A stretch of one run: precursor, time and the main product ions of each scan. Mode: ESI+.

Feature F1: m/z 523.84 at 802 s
455.73|100
456.74|49
473.76|34
437.70|34
474.76|20
523.84|19
438.71|15
427.71|13
109.21|12
383.60|10
401.63|9
365.57|9
299.50|9
523.88|8
327.52|8
155.22|7
127.20|7
81.15|6
245.40|6
371.59|6
419.67|5
423.67|5
149.24|5
384.61|5
83.13|5
405.64|5
366.58|4
428.71|4

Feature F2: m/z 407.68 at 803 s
407.68|100
195.32|26
89.15|14
133.22|7
407.71|2
149.17|2
95.18|2
71.16|2
173.55|2
109.21|2
81.15|2
173.54|1
151.25|1
69.14|1
375.66|1
239.39|1
193.31|1
177.29|1
391.73|1
375.63|1
85.19|1

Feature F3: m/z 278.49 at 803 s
166.25|100
278.49|98
151.21|43
219.27|9

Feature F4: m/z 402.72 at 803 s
321.56|100
339.59|73
303.53|40
353.62|39
293.54|26
322.57|21
340.59|14
95.18|14
109.21|11
265.52|10
81.15|9
121.22|9
354.62|8
99.14|7
111.15|7
123.24|7

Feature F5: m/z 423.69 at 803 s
239.39|100
423.69|76
89.15|55
133.22|42
423.73|39
423.42|32
423.62|16
127.24|14
407.74|11
195.32|11
177.29|9
109.21|6
95.18|6
69.14|6
391.67|6
128.24|5
151.25|5
71.16|5
359.61|4
121.22|4
107.19|4

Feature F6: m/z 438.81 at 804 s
239.39|100
89.15|47
133.22|42
240.39|8
177.29|7
421.77|5
130.22|5
151.25|4

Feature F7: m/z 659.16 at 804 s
89.15|100
133.22|78
460.74|45
173.54|31
177.29|28
459.74|24
643.12|20
90.15|16
134.22|15
178.29|8
221.36|7
125.22|7
95.18|7
85.19|7
87.13|7
461.74|6
121.22|5
416.67|5
119.20|5
93.16|5
173.55|5
244.76|4

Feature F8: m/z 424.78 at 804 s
239.39|100
89.15|67
133.22|46
407.74|10
177.29|8
195.32|8
240.39|7
424.73|7
343.47|7
151.25|4
424.70|4

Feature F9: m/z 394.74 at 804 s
195.32|100
89.15|48
133.22|30
196.32|7
177.29|6
151.25|6
130.22|5

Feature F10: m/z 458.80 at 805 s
359.61|100
391.67|85
173.25|67
308.60|48
155.22|32
409.70|26
137.20|26
360.62|25
317.56|25
95.18|22
349.62|22
109.21|20
392.68|18
331.59|18
339.57|17
377.64|17
81.15|16
279.51|15
123.20|14
423.73|13
391.71|9
458.79|9
363.69|8
373.68|8
427.71|8
458.75|7

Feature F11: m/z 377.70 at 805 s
89.15|100
195.32|100
133.22|54
177.29|10
151.25|10
196.32|9
107.18|7
71.16|7
130.22|5
377.64|4
85.19|4

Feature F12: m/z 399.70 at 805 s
399.70|100
95.18|12
109.21|8
81.15|7
123.24|6
321.60|6
173.55|5
317.56|5
69.14|4
333.61|4
83.17|4
351.64|3
335.59|3
67.12|3
107.19|3
121.22|3
149.28|3
149.17|2
399.65|2
369.67|1

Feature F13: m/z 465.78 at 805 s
465.78|100
255.49|86
171.31|20
89.15|20
109.21|14
465.82|14
172.31|13
133.22|12
406.70|11
95.18|10
239.39|10
283.46|9
81.15|7
83.17|7
121.22|6
226.37|6
433.72|6
107.19|6
123.24|6
415.73|5
448.75|5
163.24|5
425.41|4
417.72|4

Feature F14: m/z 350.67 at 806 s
151.25|100
89.15|66
133.22|10
152.25|7
130.22|6
71.16|6

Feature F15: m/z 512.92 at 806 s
327.53|100
89.15|79
133.22|78
328.53|19
177.29|17
512.92|13
104.17|10
173.54|9
283.46|7
495.88|7
512.82|7
494.91|6
109.21|6
239.39|5
134.22|5
95.18|5
130.22|5
81.15|4
121.22|4
123.24|4

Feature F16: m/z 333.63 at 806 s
89.15|100
151.25|57
71.16|29
85.19|19
59.11|12
133.22|9
165.22|6
333.57|6
130.22|4
107.18|4

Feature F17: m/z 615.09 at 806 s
89.15|100
133.22|92
415.67|79
615.09|49
177.29|25
598.05|20
416.67|14
130.22|9
173.55|8
599.06|8
87.13|7
134.22|5
221.36|5
85.19|5
327.53|4

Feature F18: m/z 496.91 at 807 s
283.46|100
89.15|66
163.24|52
133.22|48
299.52|44
177.29|16
284.46|14
465.78|12
105.14|10
300.52|9
433.72|8
173.54|7
164.24|6
461.74|6
163.31|6
109.21|5
496.91|5
239.39|5
121.22|5
95.18|4
259.45|4
479.87|4

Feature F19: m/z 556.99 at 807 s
371.60|100
89.15|98
133.22|90
556.99|24
372.60|23
177.29|22
327.53|8
81.15|8
95.18|8
539.95|7
109.21|7
134.22|6
283.45|6
556.92|6
221.36|5
489.84|5
521.86|5
121.22|5
556.88|4
87.13|4
457.79|4
151.26|4
309.55|4

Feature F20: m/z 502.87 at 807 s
421.71|100
403.72|79
453.77|68
422.72|53
95.18|53
109.21|52
173.54|52
279.51|50
135.25|48
81.15|46
435.78|46
311.57|45
502.78|40
454.78|39
121.22|38
277.49|36
255.41|33
309.55|32
308.60|32
123.24|30
97.20|30
107.19|30
283.51|30
403.68|25
502.82|25
404.73|24
385.69|23
436.78|22
467.84|21
389.65|20

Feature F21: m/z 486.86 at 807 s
419.73|100
405.70|81
109.21|66
95.18|64
359.65|64
437.76|63
387.67|60
377.68|49
391.71|48
123.24|44
81.15|44
409.74|43
121.22|42
135.25|39
486.81|38
486.77|37
438.76|35
97.20|34
486.99|34
420.74|34
83.17|34
173.54|33
69.14|32
147.26|32
173.55|32
309.55|28
107.19|28
133.23|28
119.20|27
406.71|26
451.79|25
388.68|22
378.68|21
360.66|18
470.82|17
469.82|16

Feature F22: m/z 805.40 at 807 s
133.22|100
89.15|77
591.94|68
805.40|35
177.29|35
592.95|34
87.13|11
173.54|8
475.99|7
131.20|7
146.84|7
146.85|7
352.94|6
221.36|6
551.49|6
454.89|6
395.06|6
433.60|6
151.68|5
146.83|5
147.74|5
241.58|5
130.21|5
145.25|5
151.57|4
170.31|4
135.31|4

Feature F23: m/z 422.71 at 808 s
235.44|100
217.41|67
267.50|55
373.61|44
422.72|39
255.49|38
95.18|27
81.15|20
109.21|19
147.26|17
69.14|17
135.25|15
83.17|15
97.20|14
133.23|14
121.22|14
161.29|14
391.67|6

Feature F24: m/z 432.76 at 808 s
402.69|100
203.33|75
246.42|73
260.45|67
204.33|61
217.36|55
245.42|51
218.36|47
259.45|45
125.22|44
232.39|42
231.39|41
416.72|33
97.20|31
139.25|29
149.28|29
81.15|28
121.22|28
403.70|12

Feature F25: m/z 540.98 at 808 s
327.53|100
133.22|75
89.15|71
328.53|20
177.29|18
339.59|10
540.98|10
307.53|10
541.07|10
95.18|6
109.21|5
73.10|5
283.46|5
87.13|4
135.25|4
137.23|4
239.39|4

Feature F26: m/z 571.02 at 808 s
89.15|100
371.60|87
133.22|83
571.02|32
177.29|26
553.98|21
372.60|19
554.98|10
130.22|8
134.22|6
221.36|6
85.19|5
283.46|5
173.54|5
90.15|4
327.53|4

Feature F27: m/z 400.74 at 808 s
333.61|100
305.59|58
155.26|44
369.67|41
351.64|39
69.14|33
123.24|30
97.20|28
109.21|27
95.18|26
334.61|24
83.17|23
137.23|23
111.23|22
383.70|20
125.26|19
121.22|18
179.32|14
400.71|13
370.67|9
365.67|5

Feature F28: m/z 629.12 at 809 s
415.67|100
133.22|93
89.15|92
629.12|38
177.29|24
416.67|19
629.00|11
628.94|8
95.18|8
87.13|8
221.36|6
265.46|6
109.21|6
173.54|5
371.60|5
81.15|5
93.16|4
612.08|4
134.22|4
165.25|4
123.24|4

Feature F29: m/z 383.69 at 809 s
333.61|100
305.59|73
69.14|72
155.26|62
123.24|57
109.21|48
97.20|43
95.18|40
137.23|40
83.17|36
111.23|36
334.61|33
121.22|24
383.66|21
173.54|21
163.31|21
81.15|20
369.67|15
338.68|12
336.66|10
365.67|10

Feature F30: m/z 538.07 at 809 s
282.56|100
299.60|34
281.57|33
538.07|28
283.56|21
300.61|7
537.91|6
173.54|5
537.87|4

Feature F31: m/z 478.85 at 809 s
243.40|100
168.20|29
244.40|16
317.51|11
478.76|11
478.83|10
313.55|9
478.80|9
95.18|6
163.24|6
109.21|5
73.14|5
83.17|5
229.37|5
139.25|5
446.70|5
121.22|4
429.73|4
81.15|4
71.16|4

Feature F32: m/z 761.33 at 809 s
133.22|100
547.88|83
89.15|70
761.33|66
548.88|32
177.29|32
130.21|8
87.13|7
173.54|7
221.36|7
134.22|5
131.20|5
503.81|4
353.57|4

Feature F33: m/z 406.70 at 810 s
325.54|100
69.14|48
237.36|32
199.31|30
293.48|29
357.60|27
281.43|20
138.26|20
265.42|20
389.67|19
326.55|19
406.73|16
83.17|16
291.52|14
406.70|13
263.40|11
95.18|11
173.27|10
173.54|9
375.66|7

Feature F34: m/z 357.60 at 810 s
325.54|100
293.48|76
155.24|39
357.60|25
95.18|24
291.52|24
97.11|23
316.55|22
167.25|22
87.11|20
81.15|20
121.22|19
326.55|14
294.49|14
67.12|14
107.19|13
93.16|12
69.14|12
111.14|11
85.09|9
125.17|7
113.15|7
146.86|5
146.85|5
99.12|5

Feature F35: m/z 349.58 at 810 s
317.53|100
151.25|67
261.44|62
191.30|49
163.24|45
89.15|35
231.39|34
349.58|34
203.33|30
135.25|23
318.53|21
125.22|20
107.19|18
153.28|14
97.20|14
289.50|14

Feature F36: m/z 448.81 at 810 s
281.53|100
282.53|15
448.76|5
417.71|5

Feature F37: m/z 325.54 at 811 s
325.54|100
284.58|91
293.48|76
81.15|40
95.18|37
121.22|29
168.25|29
155.24|28
67.12|26
146.85|25
294.48|24
325.58|24
107.19|23
262.16|22
69.14|22
133.23|21
93.16|20
135.25|20
87.11|19
146.84|15
285.19|14
146.86|13
284.34|12
150.87|12
289.14|12

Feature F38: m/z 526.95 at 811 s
89.15|100
327.53|98
133.22|94
177.29|23
509.91|23
526.95|22
328.53|21
510.91|12
130.22|10
134.22|7
71.16|7
283.46|7
239.39|5
173.55|5
87.13|5
90.15|4
85.19|4
221.36|4

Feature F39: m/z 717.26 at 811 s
89.15|100
133.22|85
504.81|54
503.81|29
524.99|27
177.29|23
134.22|20
173.54|18
90.15|15
543.02|10
130.22|10
505.82|10
87.13|9
178.29|8
155.22|6
211.34|5
313.59|5
95.18|4
221.36|4
521.90|4
131.20|4

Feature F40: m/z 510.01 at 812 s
254.50|100
282.56|95
510.01|64
271.54|38
281.57|37
253.52|36
299.60|34
309.55|34
283.56|19
509.85|18
255.50|16
509.89|14
272.55|8
300.61|7
133.22|7
277.49|6
297.45|6
283.46|6
89.15|5

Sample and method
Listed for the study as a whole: Synechococcus, environmental samples
MS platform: Orbitrap ID-X
Sample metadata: method: Orbitrap ID-X, positive mode, MS2; extract: PPL solid-phase extraction
Project: DOM Interlab-LCMS 2021 - lab13
Accession: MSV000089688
